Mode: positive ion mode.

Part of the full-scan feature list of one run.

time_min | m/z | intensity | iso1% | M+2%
14.30 | 142.991 | 2.3e1 | - | -
14.32 | 141.985 | 4.1e1 | - | -
14.32 | 158.968 | 1.9e1 | - | -
14.32 | 492.469 | 1.0e1 | - | -
14.32 | 566.576 | 1.2e1 | - | -
14.32 | 592.587 | 1.1e1 | - | -
14.33 | 113.967 | 2.2e1 | - | -
14.33 | 144.982 | 1.5e1 | - | -
14.33 | 355.287 | 1.3e1 | - | -
14.33 | 522.512 | 1.2e1 | - | -
14.34 | 448.254 | 2.6e1 | - | -
14.34 | 452.433 | 1.0e1 | - | -
14.34 | 586.550 | 1.0e1 | - | -
14.34 | 468.472 | 9.6e0 | - | -
14.35 | 182.968 | 3.8e1 | - | -
14.35 | 145.960 | 2.3e1 | - | -
14.36 | 101.071 | 1.9e1 | - | -
14.36 | 117.964 | 1.3e1 | - | -
14.36 | 564.555 | 1.2e1 | - | -
14.37 | 113.015 | 3.4e1 | - | -
14.38 | 101.508 | 1.0e1 | - | -
14.38 | 154.969 | 1.0e1 | - | -
14.38 | 284.916 | 2.7e1 | - | -
14.39 | 271.097 | 1.4e1 | - | -
14.40 | 646.635 | 9.1e0 | - | -
14.41 | 541.190 | 1.7e1 | - | -
14.41 | 140.961 | 1.3e1 | - | -
14.41 | 715.190 | 8.2e0 | - | -
14.42 | 223.992 | 3.2e1 | - | -
14.42 | 506.484 | 1.2e1 | - | -
14.42 | 618.598 | 9.1e0 | - | -
14.43 | 144.989 | 1.7e1 | - | -
14.43 | 468.463 | 1.0e1 | - | -
14.43 | 606.595 | 1.0e1 | - | -
14.43 | 355.283 | 1.7e1 | - | -
14.43 | 286.911 | 1.6e1 | - | -
14.43 | 578.585 | 1.4e1 | - | -
14.44 | 452.413 | 1.3e1 | - | -
14.44 | 542.210 | 9.1e0 | - | -
14.45 | 113.017 | 3.7e1 | - | -
14.45 | 399.315 | 1.3e1 | - | -
14.46 | 145.956 | 2.6e1 | - | -
14.46 | 270.605 | 1.3e1 | - | -
14.46 | 111.970 | 8.8e0 | - | -
14.47 | 223.995 | 2.5e1 | - | -
14.47 | 564.554 | 1.4e1 | - | -
14.47 | 552.551 | 1.3e1 | - | -
14.47 | 466.438 | 1.2e1 | - | -
14.47 | 524.525 | 1.2e1 | - | -
14.47 | 443.336 | 9.1e0 | - | -
14.48 | 115.967 | 3.2e1 | - | -
14.49 | 125.974 | 1.0e1 | - | -
14.49 | 662.661 | 9.7e0 | - | -
14.49 | 927.244 | 9.1e0 | - | -
14.49 | 242.884 | 9.1e0 | - | -
14.49 | 270.097 | 3.5e1 | - | -
14.49 | 608.611 | 1.1e1 | - | -
14.50 | 113.015 | 3.4e1 | - | -
14.50 | 186.982 | 3.3e1 | - | -
14.50 | 165.991 | 2.3e1 | - | -
14.50 | 483.275 | 1.6e1 | - | -
14.50 | 454.440 | 1.0e1 | - | -
14.51 | 537.197 | 1.9e1 | - | -
14.52 | 156.994 | 1.9e1 | - | -
14.52 | 634.632 | 1.6e1 | - | -
14.53 | 100.012 | 2.3e1 | - | -
14.53 | 541.199 | 2.2e1 | - | -
14.53 | 290.613 | 1.6e1 | - | -
14.54 | 291.614 | 1.1e1 | - | -
14.54 | 337.274 | 1.1e1 | - | -
14.54 | 620.630 | 1.0e1 | - | -
14.54 | 229.150 | 9.1e0 | - | -
14.55 | 448.258 | 3.7e1 | - | -
14.55 | 313.273 | 2.4e1 | - | -
14.55 | 492.465 | 1.8e1 | - | -
14.56 | 141.986 | 4.6e1 | - | -
14.56 | 540.191 | 2.1e1 | - | -
14.56 | 101.069 | 2.0e1 | - | -
14.56 | 256.918 | 1.3e1 | - | -
14.57 | 480.463 | 1.5e1 | - | -
14.57 | 137.968 | 1.1e1 | - | -
14.58 | 507.291 | 1.8e1 | - | -
14.58 | 113.964 | 1.6e1 | - | -
14.58 | 634.625 | 1.5e1 | - | -
14.58 | 618.613 | 1.2e1 | - | -
14.58 | 114.013 | 1.1e1 | - | -
14.58 | 608.628 | 9.8e0 | - | -
14.59 | 520.486 | 1.7e1 | - | -
14.59 | 624.649 | 1.0e1 | - | -
14.60 | 622.627 | 1.6e1 | - | -
14.60 | 312.262 | 1.5e1 | - | -
14.60 | 454.449 | 1.3e1 | - | -
14.60 | 592.585 | 1.7e1 | - | -
14.60 | 688.679 | 9.1e0 | - | -
14.61 | 256.266 | 4.1e1 | - | -
14.61 | 541.207 | 3.1e1 | - | -
14.61 | 496.480 | 1.9e1 | - | -
14.61 | 565.557 | 1.3e1 | - | -
14.61 | 536.197 | 1.0e1 | 130 | -
14.61 | 113.517 | 1.0e1 | - | -
